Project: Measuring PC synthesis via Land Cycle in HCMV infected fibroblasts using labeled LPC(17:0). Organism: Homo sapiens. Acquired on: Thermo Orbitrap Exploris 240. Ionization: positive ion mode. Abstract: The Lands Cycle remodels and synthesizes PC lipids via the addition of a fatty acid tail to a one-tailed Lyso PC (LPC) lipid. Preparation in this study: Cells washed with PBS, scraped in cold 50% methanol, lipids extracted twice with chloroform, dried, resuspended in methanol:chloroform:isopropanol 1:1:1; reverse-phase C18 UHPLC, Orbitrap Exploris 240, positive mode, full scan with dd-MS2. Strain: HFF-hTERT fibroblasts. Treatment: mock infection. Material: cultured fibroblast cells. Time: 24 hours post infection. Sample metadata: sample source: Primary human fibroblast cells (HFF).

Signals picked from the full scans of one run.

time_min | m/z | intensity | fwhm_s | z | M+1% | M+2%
8.60 | 647.5007 | 8.6e4 | 4 | - | - | -
8.60 | 759.7150 | 7.7e4 | 5 | - | - | -
8.60 | 791.7419 | 7.3e4 | 3 | - | - | -
8.61 | 684.5696 | 1.0e5 | 4 | - | - | -
8.62 | 605.5118 | 1.3e5 | 4 | - | - | -
8.62 | 355.0701 | 7.9e4 | 9 | - | - | -
8.63 | 848.6154 | 1.5e5 | 10 | - | - | -
8.63 | 537.1660 | 9.5e4 | 11 | - | - | -
8.63 | 724.5281 | 8.3e4 | 8 | - | - | -
8.64 | 780.5879 | 3.9e5 | 7 | 1 | 46 | -
8.64 | 802.5705 | 1.3e5 | 6 | 1 | 64 | -
8.64 | 773.6538 | 1.2e5 | 6 | - | - | -
8.64 | 709.7183 | 1.1e5 | 4 | - | - | -
8.64 | 644.5953 | 7.7e4 | 8 | - | - | -
8.65 | 826.6315 | 4.8e5 | 11 | 1 | 54 | -
8.65 | 622.6134 | 3.8e5 | 5 | 1 | 37 | -
8.65 | 666.6397 | 3.0e5 | 4 | 1 | 52 | -
8.65 | 590.5871 | 2.8e5 | 4 | 1 | 44 | -
8.65 | 618.5461 | 1.6e5 | 4 | 1 | 46 | -
8.65 | 623.5014 | 1.4e5 | 4 | 1 | 54 | -
8.65 | 688.6223 | 1.2e5 | 4 | 1 | 48 | -
8.65 | 361.2737 | 1.2e5 | 4 | - | - | -
8.65 | 630.5798 | 1.0e5 | 3 | - | - | -
8.65 | 856.5065 | 7.4e4 | 6 | - | - | -
8.66 | 608.5979 | 1.9e5 | 4 | - | - | -
8.66 | 766.6748 | 1.8e5 | 5 | 1 | 42 | -
8.66 | 710.7141 | 1.7e5 | 4 | 1 | 52 | -
8.66 | 860.6749 | 1.6e5 | 3 | - | - | -
8.66 | 782.6499 | 1.3e5 | 5 | - | - | -
8.66 | 702.6398 | 1.2e5 | 6 | 1 | 52 | -
8.66 | 866.7437 | 7.8e4 | 4 | - | - | -
8.66 | 221.1172 | 7.0e4 | 15 | - | - | -
8.66 | 770.6664 | 6.5e4 | 3 | - | - | -
8.67 | 632.6340 | 4.2e5 | 4 | 1 | 42 | -
8.67 | 902.6662 | 2.9e5 | 4 | 1 | 52 | -
8.67 | 609.5931 | 2.0e5 | 4 | - | - | -
8.67 | 650.6449 | 1.6e5 | 5 | - | - | -
8.67 | 871.7710 | 1.5e5 | 4 | - | - | -
8.67 | 621.5451 | 1.1e5 | 4 | - | - | -
8.67 | 957.8258 | 8.5e4 | 3 | - | - | -
8.67 | 922.6948 | 8.0e4 | 3 | - | - | -
8.67 | 366.3732 | 7.7e4 | 11 | - | - | -
8.67 | 682.5790 | 6.9e4 | 3 | - | - | -
8.69 | 878.6878 | 3.5e5 | 4 | 1 | 54 | 44
8.69 | 708.6503 | 2.5e5 | 6 | 1 | 50 | -
8.69 | 899.8023 | 2.3e5 | 4 | 1 | 68 | -
8.69 | 760.6167 | 2.0e5 | 9 | 1 | 44 | -
8.69 | 680.6192 | 1.8e5 | 6 | 1 | 37 | -
8.69 | 686.5721 | 1.8e5 | 4 | - | - | -
8.69 | 659.5011 | 8.6e4 | 5 | - | - | -
8.69 | 694.6347 | 8.4e4 | 4 | - | - | -
8.69 | 1001.6574 | 6.9e4 | 4 | - | - | -
8.69 | 792.6714 | 6.3e4 | 7 | - | - | -
8.70 | 603.5347 | 7.6e5 | 6 | 1 | 38 | -
8.70 | 761.7311 | 2.4e5 | 4 | 1 | 36 | -
8.70 | 600.5562 | 1.5e5 | 4 | - | - | -
8.70 | 660.6125 | 1.5e5 | 7 | 1 | 54 | -
8.70 | 856.7053 | 1.3e5 | 4 | - | - | -
8.70 | 565.5188 | 1.1e5 | 6 | - | - | -
8.71 | 656.5974 | 8.7e5 | 4 | 1 | 55 | 13
8.71 | 892.6791 | 8.5e5 | 17 | 1 | 65 | -
8.71 | 735.7342 | 8.4e5 | 5 | 1 | 53 | 16
8.71 | 850.6673 | 5.1e5 | 14 | 1 | 61 | -
8.71 | 698.2553 | 4.6e5 | 6 | 1 | 61 | 41
8.71 | 694.7186 | 3.1e5 | 5 | 1 | 60 | -
8.71 | 721.7182 | 1.6e5 | 4 | - | - | -
8.71 | 713.5869 | 1.2e5 | 4 | - | - | -
8.71 | 942.6951 | 9.0e4 | 17 | - | - | -
8.72 | 860.6958 | 9.9e5 | 4 | 1 | 51 | 15
8.72 | 838.7142 | 9.4e5 | 4 | 1 | 49 | 17
8.72 | 684.6492 | 1.3e5 | 16 | 1 | 68 | -
8.72 | 877.6902 | 1.3e5 | 8 | - | - | -
8.72 | 680.7029 | 1.1e5 | 3 | - | - | -
8.73 | 662.5721 | 9.1e5 | 4 | 1 | 43 | -
8.73 | 667.5272 | 5.0e5 | 4 | 1 | 49 | -
8.73 | 806.6032 | 2.4e5 | 8 | 1 | 45 | -
8.73 | 820.7031 | 1.9e5 | 4 | - | - | -
8.73 | 939.8350 | 1.7e5 | 4 | 1 | 67 | -
8.73 | 732.6499 | 1.4e5 | 4 | 1 | 48 | -
8.73 | 914.6617 | 1.4e5 | 7 | - | - | -
8.73 | 425.1743 | 7.7e4 | 11 | - | - | -
8.73 | 225.1962 | 7.4e4 | 9 | - | - | -
8.73 | 935.6498 | 7.1e4 | 9 | - | - | -
8.74 | 746.6659 | 6.1e5 | 4 | 1 | 48 | -
8.74 | 830.6637 | 3.6e5 | 8 | 1 | 47 | 24
8.74 | 502.3527 | 2.6e5 | 17 | - | - | -
8.74 | 427.8290 | 1.1e5 | 11 | - | - | -
8.74 | 649.5167 | 1.0e5 | 2 | - | - | -
8.74 | 892.7600 | 9.7e4 | 7 | - | - | -
8.74 | 1035.6281 | 8.0e4 | 10 | - | - | -
8.74 | 704.6192 | 7.0e4 | 5 | - | - | -
8.75 | 905.6694 | 9.2e5 | 10 | 1 | 47 | 14
8.75 | 784.6217 | 6.3e5 | 7 | 1 | 51 | 25
8.75 | 826.6677 | 6.3e5 | 21 | - | - | -
8.75 | 838.1836 | 4.3e5 | 6 | 1 | 19 | -
8.75 | 922.6603 | 2.8e5 | 9 | 1 | 48 | -
8.75 | 895.6421 | 2.5e5 | 10 | 1 | 76 | -
8.75 | 919.6985 | 2.1e5 | 18 | - | - | -
8.75 | 808.6673 | 1.8e5 | 6 | 1 | 38 | -
8.75 | 1041.6448 | 1.1e5 | 8 | - | - | -
8.75 | 610.4102 | 9.2e4 | 18 | - | - | -
8.75 | 728.6566 | 9.1e4 | 2 | - | - | -
8.75 | 536.4004 | 9.1e4 | 16 | - | - | -
8.75 | 521.3667 | 8.7e4 | 35 | - | - | -
8.75 | 645.5446 | 8.7e4 | 3 | - | - | -
8.75 | 546.3597 | 7.9e4 | 10 | - | - | -
8.76 | 654.6183 | 1.6e5 | 7 | 1 | 65 | -
8.76 | 881.6834 | 1.2e5 | 14 | - | - | -
8.76 | 773.7504 | 8.7e4 | 5 | - | - | -
8.76 | 906.1719 | 7.9e4 | 6 | - | - | -
8.76 | 869.1689 | 7.2e4 | 6 | - | - | -
8.77 | 899.6526 | 2.8e5 | 6 | 1 | 56 | -
8.77 | 672.6292 | 2.8e5 | 6 | 1 | 47 | -
8.77 | 835.6669 | 2.8e5 | 11 | 1 | 67 | -
8.77 | 967.6389 | 1.5e5 | 8 | 1 | 59 | -
8.77 | 694.6113 | 1.1e5 | 6 | - | - | -
8.77 | 936.6541 | 8.6e4 | 6 | - | - | -
8.77 | 464.3733 | 7.9e4 | 26 | - | - | -
8.78 | 973.6573 | 2.4e5 | 9 | 1 | 56 | -
8.78 | 857.6824 | 2.1e5 | 15 | - | - | -
8.78 | 853.6536 | 1.8e5 | 9 | - | - | -
8.78 | 427.3272 | 1.5e5 | 7 | - | - | -
8.78 | 872.1780 | 1.3e5 | 5 | 2 | 60 | -
8.78 | 790.6568 | 8.7e4 | 15 | - | - | -
8.78 | 835.1753 | 6.5e4 | 6 | - | - | -
8.79 | 863.6977 | 7.2e5 | 11 | 1 | 51 | 20
8.79 | 918.6949 | 3.7e5 | 19 | - | - | -
8.79 | 548.5038 | 9.5e4 | 3 | - | - | -
8.79 | 630.5566 | 8.1e4 | 6 | - | - | -
8.79 | 879.6683 | 7.2e4 | 7 | - | - | -
8.79 | 990.6485 | 6.3e4 | 5 | - | - | -
8.80 | 706.6134 | 6.9e5 | 4 | 1 | 54 | 17
8.80 | 790.7086 | 1.9e5 | 3 | 1 | 64 | -
8.80 | 689.5890 | 1.8e5 | 4 | 1 | 48 | -
8.80 | 626.5722 | 1.8e5 | 6 | 1 | 48 | -
8.80 | 1002.7806 | 1.7e5 | 6 | 1 | 79 | -
8.80 | 1024.7639 | 1.6e5 | 4 | 1 | 49 | -
8.80 | 711.5691 | 1.2e5 | 3 | - | - | -
8.80 | 631.5271 | 1.2e5 | 9 | - | - | -
8.80 | 931.6846 | 1.0e5 | 11 | - | - | -
8.80 | 772.6819 | 6.8e4 | 4 | - | - | -
8.81 | 688.5880 | 1.7e5 | 4 | - | - | -
8.81 | 710.6655 | 1.5e5 | 9 | 1 | 60 | -
8.81 | 851.1918 | 1.2e5 | 7 | - | - | -
8.81 | 522.5248 | 1.0e5 | 4 | - | - | -
8.81 | 847.5976 | 9.7e4 | 6 | - | - | -
8.81 | 858.6370 | 7.7e4 | 4 | - | - | -
8.81 | 366.3731 | 6.8e4 | 13 | - | - | -
8.81 | 424.2177 | 6.6e4 | 18 | - | - | -
8.81 | 591.5349 | 6.5e4 | 9 | - | - | -
8.81 | 830.6018 | 6.4e4 | 5 | - | - | -
8.82 | 660.6315 | 2.4e5 | 5 | 1 | 43 | -
8.82 | 836.6983 | 1.8e5 | 4 | - | - | -
8.82 | 814.7147 | 1.7e5 | 4 | - | - | -
8.82 | 761.7495 | 1.2e5 | 4 | - | - | -
8.83 | 802.6327 | 9.1e5 | 7 | 1 | 48 | 14
8.83 | 824.6141 | 3.4e5 | 7 | 1 | 51 | -
8.83 | 642.6174 | 1.7e5 | 3 | 1 | 48 | -
8.83 | 846.5924 | 9.6e4 | 7 | - | - | -
8.85 | 856.6788 | 3.2e5 | 15 | - | - | -
8.85 | 874.6537 | 2.3e5 | 21 | - | - | -
8.86 | 894.6945 | 8.9e5 | 17 | 1 | 59 | -
8.86 | 749.7289 | 6.7e5 | 3 | 1 | 47 | -
8.86 | 709.7184 | 4.2e5 | 4 | 1 | 52 | -
8.86 | 776.6527 | 3.8e5 | 14 | 1 | 51 | -
8.86 | 827.6713 | 3.3e5 | 18 | - | - | -
8.86 | 636.6291 | 2.6e5 | 5 | - | - | -
8.86 | 834.6368 | 2.2e5 | 6 | 1 | 34 | -
8.86 | 748.7346 | 2.0e5 | 3 | - | - | -
8.86 | 657.5850 | 1.8e5 | 13 | - | - | -
8.86 | 872.6099 | 1.6e5 | 6 | 1 | 57 | -
8.86 | 682.6123 | 1.4e5 | 9 | 1 | 65 | -
8.86 | 666.6511 | 1.2e5 | 4 | - | - | -
8.86 | 324.3624 | 1.2e5 | 4 | - | - | -
8.86 | 751.5633 | 8.2e4 | 4 | - | - | -
8.86 | 827.6364 | 6.7e4 | 4 | - | - | -
8.86 | 740.6400 | 6.6e4 | 9 | - | - | -
8.86 | 932.6884 | 6.4e4 | 8 | - | - | -
8.87 | 850.6297 | 4.1e5 | 6 | 1 | 63 | -
8.87 | 648.6096 | 2.2e5 | 3 | 1 | 59 | -
8.87 | 586.5922 | 2.1e5 | 4 | - | - | -
8.87 | 681.6871 | 1.1e5 | 3 | - | - | -
8.87 | 856.6202 | 9.2e4 | 4 | - | - | -
8.87 | 660.5695 | 8.6e4 | 4 | - | - | -
8.87 | 664.6236 | 7.9e4 | 7 | - | - | -
8.87 | 598.5919 | 6.8e4 | 4 | - | - | -
8.88 | 848.6951 | 2.0e5 | 5 | 1 | 53 | -
8.88 | 575.5009 | 1.0e5 | 3 | - | - | -
8.89 | 732.6290 | 3.0e5 | 4 | 1 | 45 | -
8.89 | 669.5774 | 2.4e5 | 6 | - | - | -
8.89 | 826.7132 | 2.0e5 | 5 | - | - | -
8.89 | 715.5092 | 1.1e5 | 4 | - | - | -
8.89 | 749.6866 | 9.8e4 | 4 | - | - | -
8.89 | 429.0888 | 7.7e4 | 26 | - | - | -
8.89 | 441.2976 | 7.0e4 | 8 | - | - | -
8.90 | 684.6138 | 9.7e5 | 8 | 1 | 45 | 10
8.90 | 663.4948 | 2.2e5 | 4 | 1 | 43 | -
8.90 | 810.6367 | 2.0e5 | 11 | 1 | 50 | -
8.90 | 1037.6349 | 9.0e4 | 5 | - | - | -
8.91 | 481.4251 | 8.7e5 | 5 | 1 | 30 | -
